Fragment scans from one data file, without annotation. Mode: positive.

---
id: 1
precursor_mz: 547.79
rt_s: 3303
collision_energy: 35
peakList:
  535.48: 999
  490.40: 460
  361.53: 282
  529.44: 267
  484.15: 250
  475.38: 168
  538.28: 138
  504.75: 109
  532.75: 95
  531.87: 86
  411.71: 82
  295.25: 78
  262.15: 77
  392.11: 70
  441.81: 70
  469.70: 63
  406.44: 59
  199.00: 51
  476.48: 51
  527.13: 51
  370.77: 50
  228.28: 48

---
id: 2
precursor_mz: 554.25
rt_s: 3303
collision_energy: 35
peakList:
  484.34: 999
  420.26: 892
  542.22: 809
  475.36: 626
  545.20: 530
  411.66: 490
  536.40: 290
  406.29: 286
  544.41: 195
  541.16: 175
  535.52: 169
  513.09: 153
  226.90: 151
  355.34: 146
  483.04: 145
  476.20: 136
  543.16: 126
  538.18: 113
  402.22: 105
  347.29: 103
  479.39: 101
  488.58: 101

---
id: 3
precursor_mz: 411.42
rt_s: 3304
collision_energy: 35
peakList:
  385.62: 999
  367.77: 878
  320.88: 357
  366.85: 240
  393.13: 189
  338.11: 161
  402.81: 160
  401.49: 133
  411.19: 123
  349.81: 113
  338.78: 112
  403.56: 110
  402.13: 106
  394.19: 105
  397.48: 100
  387.32: 83
  355.30: 76
  395.44: 75
  353.06: 69
  406.91: 66
  399.92: 66
  408.34: 65

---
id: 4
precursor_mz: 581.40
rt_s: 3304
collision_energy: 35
peakList:
  572.04: 999
  568.81: 695
  566.24: 643
  500.82: 420
  563.08: 342
  473.00: 299
  569.85: 267
  506.76: 252
  501.44: 243
  565.02: 240
  517.06: 226
  524.37: 225
  508.78: 206
  573.30: 198
  539.55: 192
  538.51: 191
  537.64: 182
  536.62: 170
  567.37: 166
  490.68: 142
  570.87: 141
  461.12: 139

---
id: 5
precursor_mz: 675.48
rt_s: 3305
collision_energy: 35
peakList:
  662.12: 999
  657.36: 930
  633.17: 577
  274.20: 420
  661.50: 369
  658.01: 365
  634.01: 312
  665.95: 292
  460.33: 219
  353.20: 215
  529.09: 191
  611.52: 188
  345.38: 182
  658.79: 170
  615.54: 158
  610.84: 128
  660.14: 126
  630.27: 124
  629.28: 123
  631.13: 122
  609.67: 100
  240.09: 100

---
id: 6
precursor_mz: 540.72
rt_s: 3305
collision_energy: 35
peakList:
  274.24: 999
  450.39: 991
  473.95: 951
  456.48: 899
  529.78: 688
  526.18: 492
  460.42: 463
  480.12: 392
  524.69: 366
  432.81: 334
  525.46: 313
  345.29: 274
  468.03: 271
  422.83: 208
  174.99: 197
  288.26: 190
  455.77: 179
  353.12: 156
  479.48: 148
  528.95: 139
  459.78: 135
  520.37: 129

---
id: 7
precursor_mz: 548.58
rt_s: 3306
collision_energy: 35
peakList:
  537.04: 999
  531.33: 571
  536.29: 568
  508.51: 403
  530.21: 327
  484.48: 310
  490.40: 274
  475.26: 230
  420.25: 222
  482.47: 210
  406.39: 201
  535.56: 194
  507.67: 194
  361.50: 177
  491.45: 161
  527.66: 138
  539.14: 130
  353.41: 116
  355.25: 115
  330.31: 113
  539.84: 111
  505.90: 108

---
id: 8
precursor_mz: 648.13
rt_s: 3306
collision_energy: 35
peakList:
  639.27: 999
  633.38: 731
  575.39: 608
  630.38: 518
  635.90: 517
  629.64: 405
  460.32: 330
  528.85: 318
  628.18: 278
  603.37: 245
  638.23: 235
  588.28: 194
  604.53: 180
  589.35: 173
  607.36: 171
  632.32: 170
  606.42: 152
  581.27: 141
  532.96: 139
  530.30: 137
  636.70: 132
  353.19: 126

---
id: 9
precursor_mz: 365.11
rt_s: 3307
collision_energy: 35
peakList:
  320.82: 999
  321.91: 729
  355.53: 714
  353.41: 602
  338.23: 557
  346.78: 510
  276.93: 508
  356.47: 441
  339.30: 439
  341.07: 438
  294.82: 409
  292.92: 401
  365.01: 374
  361.96: 351
  277.81: 325
  319.83: 280
  292.05: 273
  360.86: 273
  349.85: 263
  359.50: 258
  354.30: 256
  337.01: 253

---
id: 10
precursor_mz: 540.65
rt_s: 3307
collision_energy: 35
peakList:
  274.18: 999
  456.11: 650
  450.43: 622
  529.73: 575
  473.83: 574
  460.38: 545
  524.77: 539
  525.91: 537
  479.99: 495
  456.85: 360
  432.64: 350
  474.52: 304
  345.24: 281
  467.68: 273
  449.76: 195
  175.16: 183
  427.86: 147
  288.32: 142
  522.56: 137
  353.30: 135
  422.50: 131
  461.42: 130

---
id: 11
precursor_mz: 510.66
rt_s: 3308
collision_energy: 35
peakList:
  501.71: 999
  493.17: 434
  501.10: 329
  452.76: 317
  492.13: 269
  502.39: 254
  494.94: 199
  395.50: 188
  317.39: 180
  465.90: 149
  438.91: 139
  495.92: 136
  498.13: 134
  504.28: 129
  483.94: 125
  510.60: 111
  436.61: 109
  437.79: 107
  467.90: 103
  466.78: 102
  453.59: 99
  484.80: 98

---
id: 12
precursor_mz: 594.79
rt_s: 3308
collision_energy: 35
peakList:
  582.44: 999
  500.94: 450
  586.41: 375
  528.74: 177
  585.23: 137
  329.21: 101
  577.31: 101
  550.02: 88
  461.30: 86
  576.60: 86
  453.63: 85
  577.97: 81
  529.52: 72
  574.56: 69
  594.58: 54
  579.10: 54
  535.29: 53
  522.32: 51
  516.30: 42
  519.59: 40
  447.87: 40
  501.93: 39

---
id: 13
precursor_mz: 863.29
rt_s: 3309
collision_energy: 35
peakList:
  501.07: 999
  854.16: 400
  717.26: 382
  725.29: 278
  329.18: 243
  433.20: 204
  461.24: 195
  774.46: 189
  588.56: 150
  799.24: 125
  707.18: 124
  775.58: 103
  462.14: 97
  844.75: 91
  726.28: 91
  479.34: 70
  845.57: 70
  416.20: 68
  592.19: 68
  434.25: 67
  457.33: 65
  589.52: 63

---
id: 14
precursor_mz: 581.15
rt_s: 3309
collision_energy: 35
peakList:
  572.00: 999
  569.15: 837
  562.60: 804
  563.51: 577
  568.12: 575
  570.88: 533
  507.50: 518
  508.44: 510
  565.24: 504
  537.26: 488
  500.78: 487
  566.01: 421
  538.08: 419
  524.67: 360
  564.36: 356
  506.44: 342
  555.06: 323
  566.86: 284
  538.86: 279
  572.81: 277
  475.01: 247
  519.16: 246

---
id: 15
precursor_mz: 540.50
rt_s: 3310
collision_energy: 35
peakList:
  450.24: 999
  274.20: 991
  524.84: 892
  474.02: 829
  529.58: 795
  456.51: 775
  460.29: 679
  526.03: 525
  479.80: 396
  467.85: 384
  473.37: 369
  345.21: 319
  432.70: 280
  455.81: 249
  288.28: 197
  422.79: 179
  175.12: 174
  520.03: 166
  230.77: 153
  427.89: 150
  497.62: 149
  527.13: 144

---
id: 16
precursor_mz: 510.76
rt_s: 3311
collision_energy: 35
peakList:
  501.64: 999
  493.15: 326
  502.46: 324
  452.61: 293
  395.42: 234
  491.66: 201
  438.52: 165
  492.36: 149
  317.35: 141
  466.06: 127
  435.72: 125
  444.45: 112
  498.81: 104
  466.91: 102
  496.98: 102
  495.92: 101
  484.83: 94
  468.96: 92
  495.02: 91
  436.94: 90
  500.37: 89
  467.63: 77

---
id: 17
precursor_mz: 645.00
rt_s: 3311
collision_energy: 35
peakList:
  635.30: 999
  628.45: 761
  627.25: 646
  630.05: 562
  571.71: 461
  629.26: 452
  632.39: 391
  636.20: 378
  575.26: 362
  626.29: 324
  570.42: 279
  633.53: 266
  584.77: 246
  603.63: 221
  630.82: 202
  601.60: 182
  624.73: 178
  583.52: 176
  572.73: 160
  600.75: 155
  631.76: 152
  586.59: 144

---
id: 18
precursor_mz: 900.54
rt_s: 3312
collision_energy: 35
peakList:
  888.26: 999
  684.17: 169
  675.70: 124
  674.83: 117
  662.16: 90
  648.56: 73
  685.12: 68
  633.59: 64
  676.46: 57
  652.88: 42
  882.33: 35
  683.52: 28
  666.02: 25
  653.62: 21

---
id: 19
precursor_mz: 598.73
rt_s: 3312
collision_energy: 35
peakList:
  580.61: 999
  583.34: 741
  581.48: 649
  589.64: 625
  588.97: 602
  554.41: 573
  578.43: 417
  590.49: 402
  584.91: 390
  557.75: 360
  586.17: 357
  526.72: 306
  555.42: 284
  525.83: 259
  524.59: 253
  586.96: 231
  538.41: 213
  483.09: 213
  556.74: 207
  329.30: 204
  508.92: 187
  530.25: 176

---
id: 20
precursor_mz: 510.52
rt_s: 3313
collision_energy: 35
peakList:
  502.17: 999
  501.28: 786
  492.89: 299
  492.06: 297
  465.87: 267
  452.82: 222
  395.55: 178
  484.73: 162
  494.22: 162
  510.85: 151
  496.11: 151
  437.01: 143
  468.97: 138
  483.50: 133
  439.95: 132
  498.63: 131
  467.04: 131
  435.92: 127
  446.00: 115
  499.66: 112
  449.14: 112
  437.86: 105

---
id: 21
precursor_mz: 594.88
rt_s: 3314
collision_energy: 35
peakList:
  582.37: 999
  501.08: 403
  586.38: 248
  529.03: 225
  585.67: 195
  453.66: 143
  576.35: 125
  577.42: 106
  587.11: 102
  583.28: 100
  527.99: 86
  461.13: 85
  329.26: 84
  584.78: 81
  574.43: 72
  578.08: 62
  549.85: 60
  294.73: 55
  388.02: 54
  550.61: 49
  579.83: 49
  522.77: 46

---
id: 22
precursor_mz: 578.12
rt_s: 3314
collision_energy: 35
peakList:
  560.32: 999
  566.77: 833
  568.83: 671
  561.00: 649
  559.52: 559
  502.58: 516
  534.77: 461
  517.82: 433
  462.31: 422
  562.05: 398
  558.11: 397
  565.57: 377
  490.45: 368
  567.75: 367
  533.75: 332
  578.16: 314
  570.34: 308
  512.02: 299
  505.83: 296
  465.16: 291
  522.84: 283
  536.42: 261

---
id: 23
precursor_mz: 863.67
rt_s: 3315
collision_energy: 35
peakList:
  500.90: 999
  501.66: 787
  854.71: 720
  329.30: 518
  717.29: 474
  433.25: 430
  799.13: 336
  725.25: 317
  774.57: 307
  853.93: 305
  461.29: 301
  707.25: 282
  588.42: 258
  775.66: 248
  845.53: 220
  726.31: 219
  718.06: 185
  708.39: 161
  592.10: 156
  434.27: 150
  416.23: 143
  589.55: 122

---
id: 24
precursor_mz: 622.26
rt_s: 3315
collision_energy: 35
peakList:
  612.76: 999
  609.77: 604
  610.41: 518
  606.71: 433
  577.96: 392
  603.79: 365
  613.67: 361
  603.13: 344
  611.64: 325
  604.60: 280
  607.65: 242
  579.84: 232
  579.03: 218
  608.55: 210
  605.44: 189
  616.14: 186
  496.23: 186
  581.43: 185
  622.64: 182
  548.88: 180
  562.51: 178
  559.13: 177

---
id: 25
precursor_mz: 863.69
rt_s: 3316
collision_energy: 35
peakList:
  501.17: 999
  854.66: 363
  329.27: 236
  853.94: 230
  725.34: 202
  433.24: 175
  774.57: 165
  588.47: 147
  717.76: 147
  717.01: 147
  798.83: 146
  461.21: 144
  726.34: 110
  775.55: 98
  845.44: 80
  592.18: 77
  434.29: 75
  707.21: 70
  624.19: 68
  708.31: 67
  479.29: 63
  462.27: 61

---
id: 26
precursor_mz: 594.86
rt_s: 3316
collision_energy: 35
peakList:
  582.35: 999
  586.33: 371
  501.02: 333
  529.03: 181
  585.08: 159
  576.59: 116
  577.52: 97
  574.45: 90
  453.66: 86
  461.18: 78
  329.21: 75
  447.41: 67
  528.05: 65
  516.06: 52
  502.23: 50
  550.97: 47
  549.80: 45
  294.72: 43
  578.58: 36
  453.02: 34
  535.29: 30
  485.13: 26

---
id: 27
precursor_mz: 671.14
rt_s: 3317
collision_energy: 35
peakList:
  653.46: 999
  598.73: 493
  652.71: 436
  606.68: 391
  659.06: 374
  657.86: 345
  661.97: 291
  628.37: 284
  627.14: 264
  660.23: 203
  655.08: 197
  607.65: 194
  611.07: 179
  596.90: 164
  581.85: 163
  540.93: 156
  629.87: 155
  507.75: 150
  586.65: 150
  610.18: 145
  656.56: 139
  654.24: 139

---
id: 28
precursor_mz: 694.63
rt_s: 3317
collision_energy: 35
peakList:
  588.49: 999
  686.05: 921
  473.50: 886
  685.28: 779
  370.04: 655
  572.24: 585
  554.14: 456
  509.81: 439
  409.00: 328
  457.18: 308
  676.43: 303
  510.52: 302
  460.28: 295
  570.55: 249
  474.48: 231
  555.29: 201
  622.32: 200
  621.34: 200
  683.33: 188
  677.43: 187
  589.47: 174
  303.31: 168

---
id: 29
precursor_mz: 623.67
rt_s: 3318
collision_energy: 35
peakList:
  500.94: 999
  605.48: 126
  606.63: 97
  611.20: 85
  614.19: 74
  329.30: 68
  558.21: 59
  612.09: 55
  578.72: 49
  552.30: 45
  608.65: 39
  579.80: 37
  344.32: 36
  615.04: 35
  546.43: 32
  483.01: 31
  563.17: 31
  603.28: 28
  491.90: 27
  186.95: 26
  215.09: 25
  565.22: 25

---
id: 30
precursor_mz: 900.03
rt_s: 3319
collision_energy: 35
peakList:
  887.88: 999
  675.10: 171
  683.66: 165
  661.93: 98
  676.03: 86
  648.42: 83
  684.47: 57
  685.10: 43
  652.60: 39
  633.29: 38
  674.29: 35
  888.73: 33
  647.17: 31
  882.36: 25
  665.96: 24
  881.58: 22
  633.96: 20

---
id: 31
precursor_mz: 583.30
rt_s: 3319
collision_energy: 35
peakList:
  573.48: 999
  565.48: 755
  567.69: 535
  511.04: 339
  570.75: 313
  576.56: 309
  508.95: 298
  566.43: 292
  571.99: 233
  538.58: 224
  564.60: 215
  568.64: 211
  539.94: 203
  518.30: 195
  574.52: 167
  569.25: 163
  526.95: 160
  478.84: 156
  571.39: 154
  541.84: 149
  501.14: 147
  583.61: 135

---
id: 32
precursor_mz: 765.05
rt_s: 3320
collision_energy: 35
peakList:
  746.61: 999
  752.70: 892
  701.97: 759
  749.80: 668
  748.76: 510
  751.69: 500
  721.99: 408
  689.76: 372
  654.13: 356
  702.85: 306
  690.93: 277
  754.36: 271
  744.97: 266
  692.44: 246
  720.28: 226
  756.11: 217
  721.07: 212
  673.95: 192
  747.68: 187
  651.21: 185
  642.74: 171
  675.77: 168

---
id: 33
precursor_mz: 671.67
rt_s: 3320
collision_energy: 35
peakList:
  662.31: 999
  653.31: 814
  654.09: 418
  659.21: 278
  656.33: 227
  460.16: 194
  364.90: 175
  662.98: 164
  613.69: 156
  659.87: 135
  583.35: 116
  655.52: 115
  628.06: 112
  627.22: 111
  609.24: 103
  610.33: 93
  602.14: 91
  598.51: 90
  345.35: 86
  557.60: 84
  628.96: 78
  584.23: 77

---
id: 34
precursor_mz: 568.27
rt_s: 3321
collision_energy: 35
peakList:
  550.19: 999
  552.68: 818
  555.91: 756
  559.82: 656
  558.10: 560
  523.37: 520
  558.95: 441
  556.55: 434
  526.65: 433
  553.82: 399
  524.51: 362
  541.62: 345
  496.84: 311
  503.72: 311
  554.83: 302
  551.19: 291
  548.49: 286
  476.86: 251
  493.91: 248
  443.49: 240
  542.47: 237
  568.47: 237

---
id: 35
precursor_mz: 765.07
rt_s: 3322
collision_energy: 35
peakList:
  747.28: 999
  746.54: 895
  755.60: 505
  720.82: 419
  703.92: 389
  606.84: 350
  654.06: 335
  752.36: 325
  688.02: 309
  748.38: 280
  648.63: 274
  694.14: 273
  749.15: 273
  685.43: 266
  689.49: 262
  640.98: 261
  704.56: 249
  639.15: 245
  693.10: 227
  457.99: 221
  751.25: 216
  722.51: 213

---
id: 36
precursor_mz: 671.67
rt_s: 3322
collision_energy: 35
peakList:
  653.50: 999
  662.27: 922
  656.34: 661
  613.47: 309
  364.78: 209
  626.73: 207
  659.03: 202
  602.81: 198
  460.41: 191
  345.21: 172
  597.90: 165
  458.17: 157
  606.52: 144
  628.39: 140
  658.10: 140
  589.13: 124
  651.62: 118
  528.91: 114
  663.26: 100
  596.89: 100
  583.75: 99
  655.54: 95

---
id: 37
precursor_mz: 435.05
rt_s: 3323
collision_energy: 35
peakList:
  426.07: 999
  390.90: 206
  362.97: 186
  408.62: 172
  417.23: 166
  416.39: 150
  424.77: 135
  364.89: 131
  363.92: 126
  392.29: 116
  418.44: 103
  345.97: 97
  332.01: 89
  435.16: 88
  428.01: 81
  422.94: 80
  376.86: 78
  375.38: 76
  389.85: 64
  409.78: 63
  414.34: 61
  307.31: 58

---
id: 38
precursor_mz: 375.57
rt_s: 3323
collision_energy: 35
peakList:
  330.87: 999
  331.75: 814
  264.58: 560
  356.94: 524
  366.04: 482
  349.87: 373
  246.84: 347
  366.92: 334
  369.68: 332
  351.74: 329
  348.81: 280
  347.04: 243
  247.78: 236
  375.92: 236
  364.81: 218
  305.00: 212
  319.03: 209
  372.31: 207
  303.92: 191
  350.80: 183
  333.07: 178
  373.40: 172

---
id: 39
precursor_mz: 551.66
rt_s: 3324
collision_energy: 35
peakList:
  533.36: 999
  542.51: 972
  539.47: 830
  543.67: 671
  531.86: 481
  508.92: 468
  479.03: 450
  534.36: 405
  507.96: 397
  537.45: 373
  535.59: 361
  525.33: 324
  483.98: 280
  490.82: 272
  524.13: 265
  486.44: 256
  506.94: 210
  496.84: 207
  489.37: 200
  528.78: 191
  482.28: 189
  480.60: 188

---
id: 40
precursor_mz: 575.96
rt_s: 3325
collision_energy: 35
peakList:
  558.61: 999
  501.02: 546
  461.25: 147
  563.88: 40
  433.20: 31
  462.21: 29

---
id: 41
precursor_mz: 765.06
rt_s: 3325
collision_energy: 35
peakList:
  746.85: 999
  750.96: 851
  752.82: 703
  755.36: 625
  749.16: 494
  720.77: 319
  756.11: 255
  703.95: 247
  748.48: 244
  765.39: 222
  657.45: 218
  656.73: 216
  701.14: 202
  698.64: 192
  679.90: 169
  756.85: 168
  751.78: 166
  700.26: 161
  723.32: 160
  708.68: 157
  540.76: 155
  563.35: 153

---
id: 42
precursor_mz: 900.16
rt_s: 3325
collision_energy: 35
peakList:
  887.81: 999
  684.11: 191
  674.66: 158
  675.62: 117
  661.74: 93
  648.64: 68
  685.02: 55
  633.27: 52
  652.89: 47
  683.18: 39
  881.88: 37
  888.78: 30
  855.54: 29
  647.80: 26
  666.06: 21
  575.40: 21

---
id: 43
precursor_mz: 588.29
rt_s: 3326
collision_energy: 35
peakList:
  570.60: 999
  569.97: 937
  329.23: 841
  578.74: 808
  576.34: 698
  579.99: 591
  571.37: 538
  312.25: 460
  573.15: 336
  522.18: 303
  544.98: 301
  518.37: 289
  575.10: 283
  528.14: 268
  572.24: 243
  582.48: 239
  581.51: 238
  545.92: 223
  269.10: 200
  543.82: 199
  530.39: 187
  562.71: 180

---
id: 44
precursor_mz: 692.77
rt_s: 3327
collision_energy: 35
peakList:
  675.27: 999
  680.47: 695
  683.63: 612
  679.68: 542
  678.96: 511
  677.32: 331
  676.65: 323
  682.66: 284
  364.86: 247
  632.42: 216
  674.50: 184
  673.55: 172
  672.61: 172
  630.68: 166
  650.67: 161
  622.74: 157
  605.20: 148
  623.90: 147
  563.94: 141
  614.74: 135
  627.90: 131
  647.96: 130

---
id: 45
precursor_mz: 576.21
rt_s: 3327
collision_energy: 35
peakList:
  558.68: 999
  501.03: 484
  461.26: 126
  433.19: 31
  462.14: 28
  501.94: 25
  516.09: 22

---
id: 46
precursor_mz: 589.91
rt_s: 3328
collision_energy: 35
peakList:
  577.18: 999
  583.16: 300
  571.27: 158
  577.97: 157
  572.41: 128
  580.85: 105
  579.89: 91
  546.11: 83
  520.34: 73
  573.54: 65
  330.34: 65
  516.30: 64
  575.10: 62
  576.16: 61
  526.71: 51
  501.49: 39
  329.36: 38
  589.86: 38
  497.48: 37
  585.39: 36
  524.69: 32
  517.44: 31

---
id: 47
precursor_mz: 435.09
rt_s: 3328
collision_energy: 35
peakList:
  425.88: 999
  417.31: 187
  418.32: 147
  408.64: 130
  364.73: 112
  362.82: 111
  390.83: 104
  429.37: 104
  390.20: 103
  345.95: 97
  428.23: 92
  393.91: 90
  423.32: 77
  363.59: 65
  272.14: 60
  409.74: 58
  416.33: 57
  280.11: 55
  298.16: 51
  424.35: 51
  374.94: 50
  329.05: 50

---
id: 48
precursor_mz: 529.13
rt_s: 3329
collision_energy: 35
peakList:
  519.12: 999
  512.28: 504
  484.56: 496
  511.16: 476
  502.67: 467
  520.24: 463
  513.34: 413
  486.50: 377
  517.20: 369
  510.24: 366
  485.46: 324
  528.90: 318
  514.14: 316
  520.86: 300
  459.97: 296
  457.15: 282
  487.51: 239
  516.22: 228
  449.65: 190
  471.74: 173
  466.04: 170
  438.52: 165

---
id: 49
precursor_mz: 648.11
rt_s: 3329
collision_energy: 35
peakList:
  635.65: 999
  638.71: 812
  633.19: 760
  630.35: 563
  632.31: 464
  629.45: 375
  639.49: 368
  588.38: 329
  574.59: 322
  586.14: 284
  631.23: 277
  575.35: 248
  627.95: 218
  587.42: 209
  584.49: 208
  636.51: 192
  608.11: 191
  578.11: 186
  605.19: 175
  569.00: 171
  582.48: 167
  530.72: 161

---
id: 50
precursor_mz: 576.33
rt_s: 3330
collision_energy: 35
peakList:
  558.59: 999
  501.05: 506
  461.30: 128
  559.54: 55
  462.19: 34
  502.10: 32
  516.08: 32
  433.19: 29
  563.98: 24
  387.87: 24

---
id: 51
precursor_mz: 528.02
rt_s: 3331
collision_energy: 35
peakList:
  518.65: 999
  509.50: 583
  517.05: 436
  510.40: 413
  484.07: 411
  511.80: 401
  521.90: 395
  470.36: 386
  516.06: 370
  519.59: 364
  501.44: 277
  527.82: 272
  512.96: 228
  484.91: 204
  502.38: 202
  471.21: 192
  487.14: 182
  513.70: 174
  515.26: 173
  453.94: 167
  523.67: 160
  520.98: 155

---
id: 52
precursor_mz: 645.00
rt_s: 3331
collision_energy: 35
peakList:
  635.94: 999
  628.85: 941
  632.36: 878
  626.56: 862
  635.19: 818
  575.40: 726
  584.23: 699
  627.49: 673
  633.28: 633
  630.35: 542
  288.11: 520
  629.75: 494
  572.70: 491
  636.82: 473
  600.35: 469
  645.15: 428
  585.17: 422
  601.62: 408
  578.74: 400
  580.87: 395
  602.79: 371
  588.12: 333

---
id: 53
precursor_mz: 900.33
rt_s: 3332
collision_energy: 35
peakList:
  888.04: 999
  683.78: 159
  675.65: 139
  674.71: 131
  662.13: 120
  684.59: 119
  648.55: 97
  652.96: 57
  633.32: 54
  666.00: 32
  882.53: 32
  647.00: 31
  881.81: 26
  676.47: 23

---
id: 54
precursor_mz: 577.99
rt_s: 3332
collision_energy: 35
peakList:
  559.79: 999
  565.58: 966
  560.44: 904
  501.58: 757
  562.51: 602
  568.88: 577
  514.04: 478
  564.80: 425
  563.57: 416
  570.07: 389
  551.71: 359
  552.99: 352
  515.44: 351
  519.08: 345
  577.85: 336
  567.20: 334
  502.38: 330
  566.44: 301
  536.72: 284
  534.04: 276
  533.06: 271
  549.84: 262

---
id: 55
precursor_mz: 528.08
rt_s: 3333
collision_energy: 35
peakList:
  518.88: 999
  516.44: 414
  510.27: 394
  509.39: 387
  484.08: 319
  511.48: 291
  515.40: 270
  514.11: 244
  483.23: 226
  484.95: 216
  454.11: 187
  501.70: 187
  512.32: 164
  471.48: 150
  464.95: 144
  517.72: 143
  455.54: 137
  457.95: 130
  486.00: 130
  461.36: 123
  486.92: 116
  464.08: 112

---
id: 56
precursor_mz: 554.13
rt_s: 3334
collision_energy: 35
peakList:
  538.51: 999
  510.44: 952
  544.96: 924
  536.39: 776
  544.18: 662
  542.92: 608
  541.76: 485
  479.94: 473
  553.85: 402
  511.38: 395
  535.51: 392
  513.12: 389
  512.10: 383
  545.80: 368
  497.57: 362
  537.53: 362
  481.70: 317
  400.61: 300
  528.73: 288
  478.08: 257
  546.55: 233
  498.58: 212

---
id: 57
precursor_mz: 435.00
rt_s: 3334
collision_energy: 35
peakList:
  425.50: 999
  362.67: 940
  426.37: 863
  422.87: 768
  417.26: 745
  390.78: 714
  434.75: 688
  391.87: 640
  416.23: 583
  418.40: 511
  408.73: 467
  364.75: 426
  424.62: 417
  420.70: 378
  380.88: 355
  307.51: 343
  374.79: 289
  432.24: 285
  398.68: 263
  429.35: 263
  344.95: 262
  389.96: 248

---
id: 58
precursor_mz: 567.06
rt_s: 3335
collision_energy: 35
peakList:
  554.53: 999
  557.43: 580
  558.28: 545
  555.44: 542
  523.14: 483
  549.24: 402
  548.46: 401
  540.70: 357
  551.88: 331
  501.65: 307
  509.18: 278
  547.29: 272
  567.43: 224
  494.26: 206
  493.39: 203
  550.30: 192
  492.19: 187
  556.70: 169
  562.15: 169
  506.81: 165
  511.32: 162
  522.44: 158

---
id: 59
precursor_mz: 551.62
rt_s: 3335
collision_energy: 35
peakList:
  534.29: 999
  535.52: 890
  542.82: 770
  533.27: 697
  542.11: 506
  507.93: 503
  491.49: 445
  509.13: 441
  540.02: 341
  481.70: 338
  512.21: 310
  463.46: 302
  506.65: 287
  480.45: 283
  473.04: 264
  488.29: 263
  482.64: 233
  436.74: 233
  460.21: 222
  495.62: 221
  537.27: 221
  438.24: 220

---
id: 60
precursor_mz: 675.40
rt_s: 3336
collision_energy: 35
peakList:
  661.93: 999
  657.72: 863
  656.90: 325
  274.22: 320
  633.39: 313
  666.13: 215
  345.29: 183
  460.42: 171
  634.05: 169
  353.10: 162
  632.75: 162
  529.06: 159
  610.72: 143
  611.44: 132
  630.70: 125
  629.48: 120
  609.36: 106
  659.17: 103
  615.33: 94
  603.44: 94
  240.06: 94
  665.45: 87

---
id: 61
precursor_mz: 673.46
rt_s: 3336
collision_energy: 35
peakList:
  663.84: 999
  655.22: 856
  664.53: 840
  661.22: 573
  658.47: 432
  661.96: 342
  594.73: 320
  653.20: 301
  662.72: 282
  631.60: 280
  656.01: 252
  544.40: 239
  601.03: 225
  530.68: 210
  600.05: 198
  559.21: 190
  608.71: 185
  595.67: 179
  614.15: 152
  630.43: 150
  554.46: 134
  611.87: 134

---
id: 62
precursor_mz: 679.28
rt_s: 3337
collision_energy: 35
peakList:
  669.65: 999
  661.08: 643
  666.80: 570
  665.23: 552
  662.07: 357
  663.32: 313
  667.68: 270
  620.50: 261
  634.90: 240
  604.29: 207
  623.46: 204
  615.91: 200
  659.03: 183
  635.85: 165
  549.75: 153
  679.16: 147
  572.40: 137
  616.58: 122
  505.31: 119
  611.41: 118
  615.14: 118
  670.48: 117

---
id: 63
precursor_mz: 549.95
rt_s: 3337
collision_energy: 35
peakList:
  540.59: 999
  532.23: 770
  541.55: 710
  531.24: 490
  534.24: 425
  536.33: 418
  539.59: 388
  506.02: 370
  523.65: 343
  538.28: 339
  478.04: 318
  491.66: 317
  508.13: 284
  535.16: 249
  483.12: 247
  505.19: 236
  537.35: 218
  324.17: 196
  460.78: 187
  458.15: 174
  404.93: 173
  542.54: 168
